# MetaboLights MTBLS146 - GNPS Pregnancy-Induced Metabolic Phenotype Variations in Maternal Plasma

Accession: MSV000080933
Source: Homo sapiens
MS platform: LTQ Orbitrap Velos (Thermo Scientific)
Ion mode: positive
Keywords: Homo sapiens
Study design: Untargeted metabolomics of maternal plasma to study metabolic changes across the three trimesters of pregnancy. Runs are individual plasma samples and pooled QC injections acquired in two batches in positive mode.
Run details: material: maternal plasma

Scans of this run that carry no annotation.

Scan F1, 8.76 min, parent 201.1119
[111.104   268; 129.084   895; 147.034   67; 155.037   77; 156.997   49; 169.057   70; 183.100   999; 186.127   45]

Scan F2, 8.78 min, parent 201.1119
[111.056   256; 129.061   915; 147.047   61; 155.012   72; 156.991   58; 168.982   76; 171.045   43; 183.063   999; 186.075   47]

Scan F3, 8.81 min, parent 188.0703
[145.974   999; 160.087   57; 170.061   268]

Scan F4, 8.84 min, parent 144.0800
[58.073   94; 84.120   642; 98.106   679; 100.084   264; 101.093   444; 111.142   88; 112.154   999; 113.126   45; 115.095   60; 126.122   654; 127.148   988; 131.139   63]

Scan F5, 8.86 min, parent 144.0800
[57.034   59; 98.108   517; 100.122   162; 101.020   351; 102.048   59; 103.081   59; 111.124   85; 112.132   431; 114.113   92; 115.105   153; 117.160   788; 118.147   158; 127.094   999; 129.128   80]

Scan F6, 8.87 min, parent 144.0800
[99.113   999; 100.086   224; 101.051   743; 101.927   149; 115.066   120; 119.030   106; 126.093   878]

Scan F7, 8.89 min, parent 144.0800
[99.973   68; 101.065   263; 102.107   55; 115.054   62; 127.110   999]

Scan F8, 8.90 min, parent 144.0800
[101.071   183; 102.104   57; 109.048   41; 117.133   601; 127.155   999]

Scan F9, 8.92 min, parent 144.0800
[99.125   419; 100.978   107; 112.016   193; 112.993   58; 116.131   161; 117.123   999; 126.132   96; 127.096   763]

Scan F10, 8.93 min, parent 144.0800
[84.116   297; 85.107   54; 97.034   45; 99.089   260; 101.066   180; 103.035   50; 117.155   637; 126.110   287; 127.133   999]

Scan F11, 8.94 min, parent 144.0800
[85.065   108; 88.009   45; 98.091   276; 99.095   626; 114.113   40; 116.143   201; 126.086   213; 127.071   999]

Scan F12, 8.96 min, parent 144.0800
[99.116   147; 99.999   45; 101.006   135; 112.074   267; 116.135   96; 117.141   111; 126.049   230; 127.107   999]

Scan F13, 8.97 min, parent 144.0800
[99.112   216; 100.067   79; 101.001   247; 112.152   261; 116.146   179; 126.166   183; 127.075   999]

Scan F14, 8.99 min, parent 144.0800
[84.090   278; 99.090   257; 100.050   95; 100.999   314; 102.112   70; 109.095   69; 112.072   388; 115.033   49; 117.148   96; 126.040   292; 127.046   999]

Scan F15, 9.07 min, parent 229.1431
[111.145   68; 129.104   342; 141.127   56; 147.085   405; 183.043   65; 193.141   121; 197.078   53; 201.133   43; 211.179   999]

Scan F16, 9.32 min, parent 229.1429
[83.068   44; 88.093   41; 111.129   68; 129.103   326; 141.082   50; 147.056   436; 187.199   46; 193.077   117; 197.018   65; 201.039   66; 211.138   999]

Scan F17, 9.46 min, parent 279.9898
[105.096   410; 162.091   246; 190.024   154; 192.055   270; 206.009   242; 234.063   82; 236.044   999; 252.066   80; 262.013   896]

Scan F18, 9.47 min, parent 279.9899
[105.078   422; 162.064   243; 190.019   163; 192.005   265; 206.002   240; 234.030   80; 236.028   999; 252.051   79; 262.055   947]

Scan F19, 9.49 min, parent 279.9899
[105.125   404; 134.085   43; 162.086   234; 190.029   147; 192.027   262; 206.049   232; 234.060   89; 236.041   999; 252.062   102; 262.069   919]

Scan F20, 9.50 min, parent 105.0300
[75.059   40; 77.073   999; 87.093   376]

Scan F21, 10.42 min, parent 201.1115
[101.120   43; 111.097   281; 129.093   846; 147.056   61; 169.056   41; 173.146   55; 183.128   999]

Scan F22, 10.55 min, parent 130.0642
[84.108   999; 85.025   227; 86.083   127; 86.969   765; 88.118   68; 100.042   62; 102.132   516; 103.067   91; 112.075   306; 113.077   141]

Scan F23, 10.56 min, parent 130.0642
[84.047   999; 85.047   201; 86.987   577; 88.056   88; 90.998   129; 97.011   44; 98.116   174; 99.124   190; 101.030   56; 102.078   487]

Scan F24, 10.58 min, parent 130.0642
[68.102   55; 87.041   999; 88.067   125; 98.136   248; 100.109   56; 101.104   74; 102.085   544; 113.138   151]

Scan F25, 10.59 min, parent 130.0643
[74.087   283; 84.044   999; 85.013   337; 86.031   165; 86.979   813; 88.125   46; 91.121   74; 97.036   49; 99.097   72; 101.069   56; 103.097   119; 107.015   56; 112.042   271]

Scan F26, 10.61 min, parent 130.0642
[74.102   404; 84.111   999; 86.096   285; 87.020   908; 88.090   52; 99.052   89; 101.056   114; 102.086   507; 103.137   80; 112.153   330; 113.131   115]

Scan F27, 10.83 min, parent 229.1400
[83.093   54; 88.117   40; 111.036   93; 117.066   43; 129.058   378; 147.003   483; 173.043   42; 187.074   123; 193.067   109; 197.067   100; 201.147   86; 211.132   999; 212.213   52]

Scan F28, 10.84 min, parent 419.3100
[275.195   407; 291.325   155; 293.231   149; 306.377   185; 308.353   133; 336.309   137; 348.326   168; 373.326   197; 374.287   192; 375.250   169; 376.357   211; 391.265   791; 401.300   999; 402.322   671]

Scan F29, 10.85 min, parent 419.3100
[127.163   163; 255.249   121; 275.231   301; 293.256   138; 308.250   162; 348.325   212; 373.391   237; 374.372   216; 375.309   225; 384.433   135; 391.295   961; 401.304   999; 402.276   608; 410.214   175]

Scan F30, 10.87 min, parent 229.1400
[111.035   76; 129.036   339; 147.037   458; 173.136   61; 187.101   110; 193.186   112; 197.081   86; 201.125   52; 211.118   999; 212.134   42]

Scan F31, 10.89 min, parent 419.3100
[127.151   417; 149.057   177; 266.194   114; 275.115   999; 293.264   403; 308.331   117; 312.381   231; 373.307   128; 374.360   139; 375.297   154; 376.269   125; 391.275   608; 401.341   682; 402.298   433]

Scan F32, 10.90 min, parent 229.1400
[88.061   44; 129.085   410; 141.184   41; 147.061   432; 173.131   48; 187.074   101; 193.114   125; 197.089   120; 201.077   68; 211.111   999; 212.161   48]

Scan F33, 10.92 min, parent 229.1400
[111.029   56; 117.054   44; 129.063   318; 141.154   44; 147.032   461; 183.117   40; 187.102   144; 193.151   116; 197.062   75; 201.041   61; 211.082   999; 212.063   66]

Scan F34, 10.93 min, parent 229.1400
[111.121   61; 129.156   315; 141.169   68; 147.051   417; 173.130   42; 185.166   44; 187.079   199; 193.158   130; 197.233   55; 201.100   67; 211.121   999; 212.164   54]

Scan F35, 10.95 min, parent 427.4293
[357.432   47; 395.399   999; 409.374   151; 410.341   99; 413.452   68]

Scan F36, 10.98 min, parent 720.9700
[607.333   99; 627.429   149; 628.463   148; 640.665   100; 675.486   85; 676.418   129; 677.385   104; 684.094   287; 685.152   120; 692.491   277; 699.550   134; 702.453   999; 703.420   300; 711.673   356]

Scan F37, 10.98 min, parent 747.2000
[600.206   166; 617.475   175; 618.445   154; 633.518   147; 683.635   160; 697.930   329; 701.536   153; 702.595   228; 703.624   218; 711.182   235; 718.595   640; 728.494   999; 729.492   802; 737.438   417]

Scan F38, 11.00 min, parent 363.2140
[121.077   102; 241.213   76; 249.219   79; 251.227   72; 267.246   261; 279.250   81; 281.221   160; 291.248   163; 297.241   206; 299.289   58; 309.269   575; 315.279   75; 327.295   999; 345.292   533]

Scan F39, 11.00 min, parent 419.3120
[127.150   437; 149.023   192; 275.152   999; 293.226   478; 306.345   64; 312.386   116; 374.280   57; 375.273   62; 383.375   53; 387.325   58; 391.366   223; 400.484   69; 401.314   395; 402.224   190]

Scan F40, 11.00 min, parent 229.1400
[111.071   53; 129.120   331; 147.097   417; 183.170   59; 187.127   134; 193.195   85; 197.146   52; 201.151   85; 211.139   999; 212.218   70]

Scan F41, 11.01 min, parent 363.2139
[121.112   108; 241.192   79; 249.271   80; 251.237   87; 267.238   280; 269.278   140; 279.314   73; 281.271   148; 291.280   157; 297.278   196; 299.309   63; 309.304   580; 327.292   999; 345.304   551]

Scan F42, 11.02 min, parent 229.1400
[129.074   329; 141.058   41; 147.074   392; 187.063   100; 193.103   125; 197.140   77; 201.154   101; 211.108   999; 212.215   45]

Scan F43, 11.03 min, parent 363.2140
[121.092   107; 241.192   88; 249.193   79; 251.196   75; 267.238   283; 269.252   143; 279.231   75; 281.248   148; 291.237   189; 297.259   216; 309.280   604; 315.274   88; 327.285   999; 345.292   601]

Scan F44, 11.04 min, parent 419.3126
[127.169   443; 149.034   202; 275.118   999; 293.219   455; 306.254   50; 387.405   77; 391.338   194; 400.432   48; 401.341   327; 402.312   132]

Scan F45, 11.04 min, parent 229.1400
[83.108   42; 111.083   75; 129.077   369; 147.040   462; 183.136   57; 187.199   119; 193.098   124; 194.135   61; 197.167   76; 201.084   85; 211.091   999; 212.135   73]

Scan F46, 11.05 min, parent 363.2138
[121.127   102; 241.231   86; 249.243   83; 251.276   93; 267.282   318; 269.280   136; 279.265   75; 281.289   159; 291.282   168; 297.281   219; 309.325   629; 315.373   76; 327.311   999; 345.312   622]

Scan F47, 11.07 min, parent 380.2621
[139.014   72; 153.018   53; 167.052   205; 181.060   103; 209.093   193; 210.091   999; 279.225   174; 280.222   251]

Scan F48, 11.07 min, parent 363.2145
[121.097   104; 241.210   77; 249.224   75; 251.205   75; 267.263   272; 269.267   140; 279.281   73; 281.276   148; 291.311   153; 297.287   229; 309.315   563; 315.333   75; 327.312   999; 345.320   566]

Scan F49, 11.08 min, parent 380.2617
[138.997   70; 153.049   46; 167.060   174; 181.037   105; 209.101   217; 210.083   999; 279.228   146; 280.228   200]

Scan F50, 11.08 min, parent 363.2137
[121.111   109; 241.219   78; 249.222   74; 267.281   269; 269.275   142; 279.258   72; 281.285   163; 291.286   172; 297.273   234; 309.318   599; 315.288   70; 327.313   999; 345.344   586; 363.213   157]

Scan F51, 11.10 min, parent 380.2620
[138.993   66; 153.005   45; 167.009   168; 180.998   102; 209.090   211; 210.058   999; 279.206   154; 280.208   207]

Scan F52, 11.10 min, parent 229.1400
[88.102   46; 111.149   51; 129.037   314; 147.045   404; 173.096   53; 176.181   56; 187.077   125; 193.088   129; 194.168   56; 197.095   89; 199.042   47; 201.046   91; 211.121   999; 212.163   79]

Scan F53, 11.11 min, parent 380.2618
[138.987   70; 167.031   175; 181.025   94; 209.053   209; 210.055   999; 279.220   145; 280.201   195]

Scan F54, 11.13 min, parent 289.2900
[88.119   279; 102.137   43; 106.120   999; 107.115   118]

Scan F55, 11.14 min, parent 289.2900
[88.112   350; 106.128   999; 107.122   82]

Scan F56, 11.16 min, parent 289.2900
[89.101   564; 107.115   999; 212.774   43; 215.123   45; 242.274   137; 243.267   48; 257.214   41; 272.171   181]

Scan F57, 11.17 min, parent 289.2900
[88.152   82; 102.165   54; 106.133   188; 244.342   45; 270.458   999; 271.354   80]

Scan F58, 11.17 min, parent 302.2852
[104.128   142; 132.111   389; 155.131   55; 173.176   123; 183.180   216; 201.167   999; 202.155   354; 220.202   47; 228.260   91; 240.304   40; 246.293   175; 285.248   180]

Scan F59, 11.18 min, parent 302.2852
[104.124   123; 131.128   46; 132.103   382; 155.134   42; 173.160   124; 183.158   193; 201.164   999; 202.130   364; 219.199   42; 228.260   84; 246.296   186; 285.249   156]

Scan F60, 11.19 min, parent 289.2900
[88.104   454; 106.142   999; 107.118   102; 271.338   944]

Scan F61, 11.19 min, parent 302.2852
[103.072   48; 104.073   155; 131.096   93; 132.105   464; 155.112   47; 158.130   54; 173.123   126; 183.123   210; 201.123   999; 202.134   399; 228.183   83; 246.278   166; 285.221   86]

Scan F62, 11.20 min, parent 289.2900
[88.102   401; 106.117   918; 107.123   95; 271.325   999]

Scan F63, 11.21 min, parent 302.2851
[103.085   68; 104.125   202; 131.130   149; 132.113   624; 150.160   61; 158.167   70; 173.147   116; 176.180   53; 183.173   201; 201.193   999; 202.170   392; 228.261   106; 246.281   150; 285.243   50]

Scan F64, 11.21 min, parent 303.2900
[103.140   138; 104.126   353; 132.138   999; 133.104   98; 150.131   77; 158.157   152; 173.152   118; 176.181   119; 183.177   198; 201.155   858; 202.124   528; 203.150   60; 228.232   90; 246.253   149]

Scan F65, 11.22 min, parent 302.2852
[103.078   110; 104.112   326; 131.106   212; 132.096   899; 150.125   69; 155.137   52; 158.166   149; 173.203   99; 176.161   95; 183.157   226; 201.129   999; 202.151   424; 228.236   91; 246.303   160]

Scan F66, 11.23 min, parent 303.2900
[104.130   337; 131.157   268; 132.114   999; 133.097   106; 150.136   91; 158.160   155; 173.143   101; 176.155   120; 183.164   154; 201.162   711; 202.148   483; 203.142   67; 228.262   70; 246.266   138]

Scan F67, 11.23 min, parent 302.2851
[103.073   130; 104.068   346; 131.087   246; 132.075   986; 150.090   80; 155.086   46; 158.110   164; 159.100   50; 173.100   123; 176.104   113; 183.143   237; 201.134   999; 202.110   397; 246.253   185]

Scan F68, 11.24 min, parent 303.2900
[104.139   346; 131.167   267; 132.126   999; 133.121   150; 150.122   80; 158.174   161; 173.173   80; 176.175   125; 183.190   144; 184.178   65; 201.183   671; 202.176   533; 203.158   99; 246.293   125]

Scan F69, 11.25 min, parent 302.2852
[103.104   143; 104.098   316; 131.123   248; 132.122   946; 150.139   72; 158.163   147; 173.159   118; 176.169   112; 183.176   184; 201.173   999; 202.155   441; 220.185   51; 228.274   118; 246.270   182]

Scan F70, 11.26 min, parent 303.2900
[103.115   132; 104.130   343; 131.174   260; 132.128   999; 133.117   152; 150.110   72; 158.176   155; 173.178   93; 176.163   109; 183.187   141; 201.181   639; 202.164   482; 203.153   86; 246.278   115]

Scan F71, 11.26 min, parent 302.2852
[103.100   136; 104.097   340; 131.116   246; 132.110   932; 150.184   79; 155.191   52; 158.164   142; 173.146   114; 176.149   87; 183.179   210; 201.151   999; 202.150   462; 228.225   82; 246.274   177]

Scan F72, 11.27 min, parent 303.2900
[132.149   999; 133.131   126; 150.156   85; 158.195   159; 159.160   48; 173.186   88; 176.204   109; 183.199   154; 184.204   60; 201.204   719; 202.180   475; 203.181   69; 228.280   68; 246.313   101]

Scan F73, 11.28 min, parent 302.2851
[103.081   123; 104.066   313; 131.099   221; 132.080   990; 150.082   83; 158.093   117; 173.123   135; 176.216   119; 183.131   244; 201.136   999; 202.153   448; 219.159   59; 228.190   86; 246.251   182]

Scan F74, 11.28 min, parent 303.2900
[104.140   361; 131.166   262; 132.135   999; 133.115   123; 150.124   82; 158.168   159; 173.150   94; 176.162   126; 183.188   163; 201.196   751; 202.158   507; 203.168   76; 228.223   79; 246.286   126]

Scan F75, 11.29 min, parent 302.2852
[103.072   131; 104.088   304; 131.160   242; 132.141   959; 150.090   71; 158.166   137; 173.160   148; 176.176   120; 183.165   216; 201.146   999; 202.145   473; 228.240   77; 246.262   172; 285.357   45]

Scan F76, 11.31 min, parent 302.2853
[103.082   122; 104.092   323; 131.147   253; 132.123   999; 150.094   87; 158.157   148; 173.159   137; 176.134   112; 183.150   217; 201.160   997; 202.178   445; 219.165   52; 228.268   99; 246.298   192]

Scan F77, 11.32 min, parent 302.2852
[103.113   135; 104.131   338; 131.151   263; 132.111   999; 150.137   95; 158.167   163; 173.169   124; 176.150   119; 183.181   220; 201.192   934; 202.163   474; 228.266   93; 246.260   155; 284.330   66]

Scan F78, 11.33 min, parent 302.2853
[104.098   347; 131.128   262; 132.085   999; 150.120   107; 158.164   189; 170.178   46; 173.140   138; 176.144   131; 183.127   197; 201.142   839; 202.149   440; 220.207   51; 228.231   71; 284.340   90]

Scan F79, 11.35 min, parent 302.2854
[103.124   141; 104.102   335; 131.119   267; 132.094   999; 150.177   101; 158.139   160; 170.179   50; 173.156   97; 176.157   143; 183.144   172; 201.143   744; 202.138   382; 228.202   69; 246.293   150]

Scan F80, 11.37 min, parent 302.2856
[103.099   141; 104.084   355; 131.110   265; 132.078   999; 150.044   93; 158.166   151; 173.127   99; 176.177   144; 183.147   182; 201.151   802; 202.139   383; 228.173   70; 246.245   128; 284.342   134]

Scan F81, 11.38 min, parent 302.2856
[103.117   129; 104.082   319; 131.083   260; 132.096   999; 150.116   95; 158.163   157; 173.143   127; 176.180   118; 183.163   217; 201.175   856; 202.148   417; 228.251   100; 246.312   166; 258.270   75]

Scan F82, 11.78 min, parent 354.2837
[103.130   999; 175.095   854; 336.717   52; 337.364   196]

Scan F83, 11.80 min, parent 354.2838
[103.120   999; 175.127   857; 337.327   235]

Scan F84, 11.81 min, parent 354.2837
[175.138   999; 337.233   303]

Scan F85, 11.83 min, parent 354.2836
[103.082   999; 175.128   900; 337.268   257]

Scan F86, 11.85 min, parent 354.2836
[103.131   999; 175.097   922; 337.316   236]

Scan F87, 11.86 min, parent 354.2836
[103.093   999; 175.098   896; 337.335   237]

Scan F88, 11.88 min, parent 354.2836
[103.101   999; 175.088   877; 337.325   229]

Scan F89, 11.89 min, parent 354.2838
[103.104   999; 175.122   859; 337.300   234]

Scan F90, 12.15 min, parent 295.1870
[183.049   219; 232.885   999; 233.867   46; 238.221   41; 250.183   46; 251.043   97; 252.199   67; 263.328   208; 264.206   77; 265.195   133; 267.203   47; 277.271   189; 280.220   47]

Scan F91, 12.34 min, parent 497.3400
[478.658   999; 479.485   489]
